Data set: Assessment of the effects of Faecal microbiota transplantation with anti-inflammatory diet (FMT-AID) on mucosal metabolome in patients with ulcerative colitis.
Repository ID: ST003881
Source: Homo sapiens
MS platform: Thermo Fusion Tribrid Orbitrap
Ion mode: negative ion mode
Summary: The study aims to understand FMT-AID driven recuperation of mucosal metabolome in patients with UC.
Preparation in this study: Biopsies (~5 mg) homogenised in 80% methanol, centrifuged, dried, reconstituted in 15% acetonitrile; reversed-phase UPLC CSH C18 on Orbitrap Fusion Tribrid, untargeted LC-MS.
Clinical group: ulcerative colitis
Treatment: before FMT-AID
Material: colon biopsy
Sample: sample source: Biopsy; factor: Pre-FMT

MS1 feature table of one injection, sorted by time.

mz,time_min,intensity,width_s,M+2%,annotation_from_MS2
448.113,0.73,4.2e5,7,-,
129.019,0.73,4.2e5,21,-,C5H5O4-
323.079,0.73,3.4e5,9,-,
307.115,0.73,2.4e5,7,-,
289.116,0.73,2.3e5,9,-,
272.065,0.73,2.2e5,7,-,
294.083,0.73,2.2e5,9,-,
217.048,0.73,2.0e5,5,-,
280.104,0.73,1.8e5,9,-,
280.036,0.73,1.8e5,7,-,
193.035,0.73,1.6e5,10,-,
218.033,0.73,1.3e5,5,-,
275.054,0.73,1.3e5,7,-,
384.037,0.73,1.3e5,7,-,
91.004,0.76,3.7e6,7,-,
387.115,0.76,1.7e6,9,3,
488.162,0.76,1.2e6,7,-,
256.060,0.76,8.9e5,9,-,
474.147,0.76,8.1e5,7,-,
341.109,0.76,5.1e5,7,-,
161.045,0.76,4.3e5,12,-,
258.057,0.76,2.9e5,9,-,
233.078,0.76,2.7e5,9,-,
445.053,0.76,2.5e5,7,-,
267.072,0.76,2.2e5,14,-,
245.043,0.76,2.1e5,9,-,
163.025,0.76,1.8e5,16,-,
247.057,0.76,1.8e5,7,-,
185.022,0.76,1.1e5,7,-,
377.086,0.79,1.2e7,7,32,
197.808,0.79,8.1e6,7,-,
195.811,0.79,6.6e6,7,-,
199.805,0.79,3.8e6,7,-,
439.086,0.79,3.8e6,7,4,C12H24O15P-
130.062,0.79,9.3e5,7,-,
201.802,0.79,8.4e5,7,-,
166.039,0.79,5.2e5,7,-,
537.063,0.79,4.5e5,9,-,
193.816,0.79,4.2e5,7,-,
719.203,0.79,3.8e5,7,-,C24H40N4O19P-
